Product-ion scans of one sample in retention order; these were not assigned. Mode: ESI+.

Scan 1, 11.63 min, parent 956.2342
ABUNDANT:
307.268
LESS ABUNDANT:
165.094	191.141	263.242	308.272	309.282
LOW ABUNDANCE:
89.062	95.086	109.105	133.089	177.115	193.161	245.230	264.244	283.182	289.260	310.285	351.289	619.515	742.501	743.005	743.498

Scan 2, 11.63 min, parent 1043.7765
ABUNDANT:
307.268
LESS ABUNDANT:
263.241	308.271
LOW ABUNDANCE:
89.062	133.089	163.151	165.094	177.114	191.143	195.126	239.154	245.230	264.244	283.176	289.257	309.279	351.289	789.452	921.532	1007.661	1040.262	1040.750

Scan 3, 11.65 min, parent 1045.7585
ABUNDANT:
307.268	1045.755
LESS ABUNDANT:
263.241	308.271
LOW ABUNDANCE:
89.063	95.088	123.119	133.088	163.151	165.096	177.116	191.141	195.125	239.152	245.230	283.179	289.257	309.278	311.294	789.455	963.641	1007.661

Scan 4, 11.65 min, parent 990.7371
ABUNDANT:
307.267
LESS ABUNDANT:
308.270	990.730
LOW ABUNDANCE:
123.121	133.086	147.118	165.094	177.114	191.142	195.131	245.230	263.242	283.175	309.282	351.296	363.749	919.607	986.702	988.191	988.230	988.728	989.225

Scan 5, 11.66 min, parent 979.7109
ABUNDANT:
307.268
LESS ABUNDANT:
165.094	308.271	309.280	979.712
LOW ABUNDANCE:
133.089	177.114	191.142	195.123	245.232	263.239	283.265	310.288	335.301	351.294	765.009	765.520	975.686	976.026	976.359	976.692	977.030

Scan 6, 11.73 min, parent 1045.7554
ABUNDANT:
307.268	1045.758
LESS ABUNDANT:
133.089	263.241	308.271
LOW ABUNDANCE:
89.062	165.096	166.090	177.116	191.142	195.124	239.154	245.230	264.243	283.179	309.279	327.210	789.455	1007.657	1008.668	1043.278	1043.772

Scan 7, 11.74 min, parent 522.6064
ABUNDANT:
165.094	191.142
LESS ABUNDANT:
166.097	522.604
LOW ABUNDANCE:
88.078	148.101	192.144	205.125

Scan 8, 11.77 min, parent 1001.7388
ABUNDANT:
307.268
LESS ABUNDANT:
165.094	263.240	308.271	309.282	1001.729
LOW ABUNDANCE:
89.063	121.103	133.089	177.116	195.128	245.230	264.244	310.285	351.290	657.376	701.401	787.020	787.521	875.574	963.633	999.762

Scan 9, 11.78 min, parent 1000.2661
ABUNDANT:
307.268
LESS ABUNDANT:
308.272	309.281
LOW ABUNDANCE:
89.061	109.102	123.118	133.089	135.116	151.153	165.093	177.117	239.150	245.231	246.230	263.242	307.197	309.237	310.285	311.296	351.294	787.023	875.580

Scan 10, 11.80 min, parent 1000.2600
ABUNDANT:
307.268
LESS ABUNDANT:
165.095	263.240	308.271	309.282
LOW ABUNDANCE:
133.088	177.116	245.230	310.284	385.263	701.410	875.586	998.710

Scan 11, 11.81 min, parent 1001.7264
ABUNDANT:
307.266
LESS ABUNDANT:
165.093	308.272	309.279	1001.726
LOW ABUNDANCE:
95.090	109.104	133.088	177.111	195.125	245.231	263.241	264.243	310.286	351.294	701.403	787.022	862.108	875.583	963.640	999.739

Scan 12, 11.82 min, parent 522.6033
ABUNDANT:
165.093	191.142
LESS ABUNDANT:
192.144	522.605
LOW ABUNDANCE:
88.078	137.099	148.099	166.096	205.126

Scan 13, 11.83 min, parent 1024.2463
ABUNDANT:
307.268	1024.247
LESS ABUNDANT:
308.272	1022.728
LOW ABUNDANCE:
89.061	109.104	133.088	165.093	177.117	239.153	245.229	263.239	309.282	351.292	701.400	745.430	809.045	963.635	1020.049	1020.379	1020.724	1021.056

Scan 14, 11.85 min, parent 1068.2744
ABUNDANT:
307.268	1068.273
LESS ABUNDANT:
263.240	308.273	1064.414	1066.763
LOW ABUNDANCE:
133.089	191.139	245.231	283.180	309.274	311.299	833.476	834.492	1051.694	1064.079	1064.747	1065.076	1065.280	1065.749	1065.799	1066.291

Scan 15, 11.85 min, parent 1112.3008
ABUNDANT:
307.268	1112.302
LESS ABUNDANT:
133.089	263.239	308.271	1108.774
LOW ABUNDANCE:
166.091	177.118	245.229	309.275	311.299	385.266	457.355	614.396	921.538	1108.099	1108.447	1109.101	1109.449	1109.814	1110.307	1110.785

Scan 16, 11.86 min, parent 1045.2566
ABUNDANT:
307.267
LESS ABUNDANT:
263.239	308.273	1045.252
LOW ABUNDANCE:
89.062	109.104	133.089	165.093	166.094	177.114	191.145	195.125	245.230	264.244	309.278	789.449	790.463	833.480	921.548	1007.665	1008.660	1043.735

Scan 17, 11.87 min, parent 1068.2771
ABUNDANT:
307.268	1068.274
LESS ABUNDANT:
263.241	308.270	1064.745	1066.768
LOW ABUNDANCE:
133.088	163.152	165.095	166.094	177.115	245.228	264.248	309.279	311.296	570.381	833.483	834.487	965.562	1064.072	1064.410	1065.094

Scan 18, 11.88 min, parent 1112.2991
ABUNDANT:
307.267	1112.300
LESS ABUNDANT:
263.239	308.271	1108.773
LOW ABUNDANCE:
89.061	133.087	165.093	177.115	195.125	245.230	309.280	351.287	457.354	921.531	922.534	1108.112	1108.449	1109.108	1109.307	1110.327	1110.796

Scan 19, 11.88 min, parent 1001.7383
ABUNDANT:
307.267
LESS ABUNDANT:
308.272	309.280	1001.729
LOW ABUNDANCE:
89.061	123.121	133.089	161.134	165.095	239.154	245.231	263.240	281.257	341.237	657.383	701.398	786.527	787.016	788.034	875.583	963.635	999.246

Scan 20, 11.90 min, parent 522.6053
ABUNDANT:
165.094	191.142
LESS ABUNDANT:
166.097	522.605
LOW ABUNDANCE:
88.078	137.099	148.098	192.144	205.125

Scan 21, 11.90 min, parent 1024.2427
ABUNDANT:
307.267	1024.248
LESS ABUNDANT:
263.241	308.271	1020.383	1020.722	1022.737
LOW ABUNDANCE:
89.061	133.087	165.096	177.117	191.143	245.229	309.282	701.402	745.437	809.032	809.546	963.635	1020.061	1021.053	1021.394

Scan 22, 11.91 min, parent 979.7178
ABUNDANT:
307.268	979.714
LESS ABUNDANT:
165.094	308.270
LOW ABUNDANCE:
133.089	149.140	161.134	191.145	195.127	245.231	263.240	309.276	310.285	429.380	613.353	764.506	765.008	919.611	975.702	976.026	976.364	976.686

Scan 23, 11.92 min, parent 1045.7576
ABUNDANT:
307.268	1045.757
LESS ABUNDANT:
263.241	308.270
LOW ABUNDANCE:
89.064	133.087	165.094	166.094	177.114	191.143	239.152	245.230	309.280	351.299	789.457	831.058	921.535	963.628	1007.670	1008.671	1042.258	1043.767

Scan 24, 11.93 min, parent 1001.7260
ABUNDANT:
307.267	1001.730
LESS ABUNDANT:
165.093	263.241	308.271	309.282
LOW ABUNDANCE:
89.063	109.105	123.121	133.087	133.103	151.098	177.114	195.125	211.175	245.231	787.027	787.542	875.582	876.607	963.644	999.239

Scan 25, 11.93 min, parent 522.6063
ABUNDANT:
165.094	191.142
LESS ABUNDANT:
192.147	522.605
LOW ABUNDANCE:
88.079	137.096	148.099	166.097	205.124

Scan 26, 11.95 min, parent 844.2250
ABUNDANT:
165.094	191.142
LESS ABUNDANT:
166.097
LOW ABUNDANCE:
192.144	205.126	307.268	429.378	619.516	620.520

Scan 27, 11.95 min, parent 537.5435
ABUNDANT:
282.284
LESS ABUNDANT:
281.296	283.285	299.313
LOW ABUNDANCE:
165.093	282.228	300.314	310.319	537.539

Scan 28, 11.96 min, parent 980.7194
ABUNDANT:
307.268	980.727
LESS ABUNDANT:
165.093	308.271	309.284	978.694	979.200
LOW ABUNDANCE:
109.105	133.090	165.132	166.096	195.130	245.233	263.241	289.255	351.296	764.509	765.010	765.513	831.556	977.015	977.233

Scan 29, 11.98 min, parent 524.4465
ABUNDANT:
165.094	191.143
LESS ABUNDANT:
192.145	522.606
LOW ABUNDANCE:
88.079	137.099	148.100	166.096	191.094	205.125	206.132

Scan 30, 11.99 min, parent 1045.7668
ABUNDANT:
307.268	1045.760
LESS ABUNDANT:
133.089	263.242	308.272	789.456
LOW ABUNDANCE:
123.117	144.081	165.095	177.117	191.147	245.227	283.182	309.275	831.486	833.486	1007.644	1043.399

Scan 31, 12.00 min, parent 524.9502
ABUNDANT:
165.094	191.142
LESS ABUNDANT:
522.606
LOW ABUNDANCE:
166.099	192.147	429.387

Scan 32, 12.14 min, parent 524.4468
ABUNDANT:
165.094	191.142
LESS ABUNDANT:
166.095	192.144	522.608
LOW ABUNDANCE:
88.079	193.145

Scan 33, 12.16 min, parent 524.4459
ABUNDANT:
165.092	191.142
LESS ABUNDANT:
192.145	522.604
LOW ABUNDANCE:
88.077	148.097	166.095	205.126

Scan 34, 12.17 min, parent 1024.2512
ABUNDANT:
307.267	1022.737	1024.248
LESS ABUNDANT:
308.267
LOW ABUNDANCE:
133.091	165.092	166.099	195.124	245.226	263.236	309.277	743.998	745.421	808.540	809.048	809.544	877.512	963.633	964.640	1020.388	1020.721	1021.757

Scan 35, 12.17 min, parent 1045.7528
ABUNDANT:
307.268	1045.754
LESS ABUNDANT:
263.240	308.272
LOW ABUNDANCE:
133.086	165.096	177.112	179.185	210.115	239.153	245.232	264.246	283.177	309.278	548.363	548.866	789.458	790.461	831.062	921.552	1007.678	1043.289

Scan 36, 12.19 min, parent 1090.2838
ABUNDANT:
307.267	1090.288
LESS ABUNDANT:
308.270
LOW ABUNDANCE:
133.089	166.095	195.126	245.230	246.234	263.241	307.194	309.278	310.287	592.387	875.072	875.586	877.511	950.179	1086.759	1087.300	1087.794	1088.304	1088.777

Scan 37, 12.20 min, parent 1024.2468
ABUNDANT:
307.268	1022.734	1024.244
LESS ABUNDANT:
263.241	308.272	1020.383
LOW ABUNDANCE:
97.103	133.085	165.093	188.104	191.138	239.156	245.229	309.279	501.386	745.424	809.038	878.518	963.623	1020.011	1020.726	1021.066

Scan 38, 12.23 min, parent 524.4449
ABUNDANT:
165.093	191.142
LESS ABUNDANT:
166.097	522.603
LOW ABUNDANCE:
88.077	137.098	148.099	177.093	192.146	205.126

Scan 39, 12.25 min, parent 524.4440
ABUNDANT:
165.093	191.142
LESS ABUNDANT:
166.097	192.144	522.603
LOW ABUNDANCE:
88.078	137.096	148.098	205.126

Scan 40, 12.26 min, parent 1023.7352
ABUNDANT:
307.267	1023.741
LESS ABUNDANT:
263.241	308.271	1020.389
LOW ABUNDANCE:
133.091	165.091	245.229	307.224	309.274	363.249	702.420	743.496	743.996	745.436	809.036	877.506	963.641	964.638	1019.712	1020.049	1020.726

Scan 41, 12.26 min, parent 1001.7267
ABUNDANT:
307.267	1001.726
LESS ABUNDANT:
165.094	308.272	309.282	787.022
LOW ABUNDANCE:
123.120	133.086	177.114	210.119	245.230	263.240	283.177	385.264	437.239	504.344	581.377	701.403	786.513	787.513	833.480	919.612

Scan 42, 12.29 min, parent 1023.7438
ABUNDANT:
307.267	1023.740
LESS ABUNDANT:
263.241	308.271	1020.045	1020.718
LOW ABUNDANCE:
133.091	165.093	177.114	245.231	283.179	309.282	311.294	745.428	809.539	877.522	878.517	963.628	964.636	1019.700	1020.380	1021.049

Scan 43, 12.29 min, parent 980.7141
ABUNDANT:
307.266	980.723
LESS ABUNDANT:
165.091	263.239	308.271	309.280	978.696	979.194
LOW ABUNDANCE:
133.089	165.167	175.152	191.141	195.129	245.228	264.247	657.379	699.984	764.501	765.005	831.567	875.587	977.023

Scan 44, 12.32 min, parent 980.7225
ABUNDANT:
307.267	980.719
LESS ABUNDANT:
165.093	308.269	978.694	979.197
LOW ABUNDANCE:
133.088	191.145	245.231	263.239	309.277	351.296	569.323	657.370	764.502	765.010	765.508	831.546	832.561	839.619	840.091	920.613

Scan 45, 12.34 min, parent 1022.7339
ABUNDANT:
307.266	1022.731
LESS ABUNDANT:
308.270
LOW ABUNDANCE:
133.089	165.094	177.110	188.105	191.141	245.226	263.242	309.279	745.433	746.437	809.023	877.507	963.639	964.639	1019.707	1020.046	1020.376	1020.711	1021.060

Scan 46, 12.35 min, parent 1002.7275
ABUNDANT:
307.266	1000.719	1001.219	1002.731
LESS ABUNDANT:
133.090	308.271	309.281
LOW ABUNDANCE:
89.061	123.119	165.090	245.229	263.243	504.334	701.397	721.991	786.528	787.025	787.521	788.024	833.480	919.614	1001.030

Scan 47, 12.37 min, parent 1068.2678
ABUNDANT:
307.266	1068.270
LESS ABUNDANT:
308.270	1066.757
LOW ABUNDANCE:
133.085	165.091	188.107	245.226	263.241	309.279	570.374	789.457	833.483	853.077	853.569	877.504	1064.079	1064.410	1064.741	1065.080	1065.271	1065.768

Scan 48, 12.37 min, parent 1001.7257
ABUNDANT:
307.266	1001.724
LESS ABUNDANT:
263.239	308.270
LOW ABUNDANCE:
95.089	133.091	147.119	165.094	239.150	245.227	264.247	309.280	319.219	657.384	701.398	745.443	787.022	787.520	788.029	833.486	919.604	920.605

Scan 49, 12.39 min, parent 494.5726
ABUNDANT:
494.571
LOW ABUNDANCE:
492.561

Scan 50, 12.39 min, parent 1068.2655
ABUNDANT:
307.267	1068.272
LESS ABUNDANT:
308.270	1066.752
LOW ABUNDANCE:
133.087	165.093	166.094	188.107	245.228	263.240	264.245	309.279	833.476	834.480	853.051	853.565	854.073	927.617	1064.409	1064.743	1065.099	1065.784

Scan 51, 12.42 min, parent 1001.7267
ABUNDANT:
307.266	1001.723
LESS ABUNDANT:
165.093	263.239	308.271
LOW ABUNDANCE:
133.087	163.145	166.095	309.284	325.276	351.292	581.372	701.403	721.991	787.013	787.522	833.486	834.485	919.598	920.613	921.607	999.719

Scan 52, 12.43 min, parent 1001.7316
ABUNDANT:
307.268	1001.724
LESS ABUNDANT:
165.090	308.269	787.032
LOW ABUNDANCE:
133.089	177.119	245.232	263.238	309.276	504.337	570.368	701.394	721.982	745.423	787.528	788.018	833.474	834.478	862.115	919.605	999.243

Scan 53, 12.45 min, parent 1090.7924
ABUNDANT:
307.266	1090.786
LESS ABUNDANT:
263.240	308.269	1088.773	1089.273
LOW ABUNDANCE:
109.102	133.089	144.078	163.154	177.115	195.128	245.232	264.244	363.254	457.355	592.383	833.516	875.557	877.494	1088.304	1088.405

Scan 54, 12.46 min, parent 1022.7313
ABUNDANT:
307.266	1022.733
LESS ABUNDANT:
133.088	263.240	308.272	1020.045	1020.378
LOW ABUNDANCE:
165.092	245.224	309.277	592.399	745.426	809.036	809.542	877.507	878.518	884.117	884.636	963.649	1019.729	1020.713	1021.044

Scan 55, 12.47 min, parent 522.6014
ABUNDANT:
165.093	191.141
LESS ABUNDANT:
522.605
LOW ABUNDANCE:
88.077	148.100	166.095	177.088	192.144	205.126

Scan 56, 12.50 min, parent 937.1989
ABUNDANT:
307.267	934.662	935.163	935.682	937.197
LESS ABUNDANT:
165.092	191.143	263.239	308.273	309.281	720.478
LOW ABUNDANCE:
89.061	109.103	133.087	175.150	245.231	310.284	720.995	721.487	787.556

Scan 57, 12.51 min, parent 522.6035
ABUNDANT:
165.093	191.141
LESS ABUNDANT:
166.096	192.144	522.602
LOW ABUNDANCE:
88.077	137.097	177.094	205.125

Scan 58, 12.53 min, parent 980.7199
ABUNDANT:
307.266	978.695	980.721
LESS ABUNDANT:
263.241	308.270	309.281	765.009	979.197
LOW ABUNDANCE:
133.086	149.134	165.094	191.144	245.227	264.242	341.231	385.259	764.515	765.504	766.003	875.580	977.018	978.785

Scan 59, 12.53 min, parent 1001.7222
ABUNDANT:
307.267	1001.723
LESS ABUNDANT:
165.092	263.236	308.270	309.275
LOW ABUNDANCE:
123.119	133.087	147.120	166.094	245.227	504.333	701.399	721.499	787.008	787.517	788.026	833.469	862.104	919.616	920.608	999.253

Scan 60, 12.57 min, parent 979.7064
ABUNDANT:
307.267	979.716
LESS ABUNDANT:
165.094	308.270	309.276	765.010
LOW ABUNDANCE:
133.086	144.076	166.094	191.146	245.228	263.238	409.300	764.506	765.512	789.463	831.546	840.101	976.030	976.355	976.696	977.692

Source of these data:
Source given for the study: food metagenome
Acquired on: maXis
Preparation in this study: Standard ethanol extraction of liquid foods; C18 reversed-phase UHPLC on a Bruker maXis Impact, positive polarity data-dependent MS/MS.
Method: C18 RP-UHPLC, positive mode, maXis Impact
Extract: ethanol
Material: Milk_cows_fluid_1_fat
Project: GFOP - Food - Plate8 normalLQ
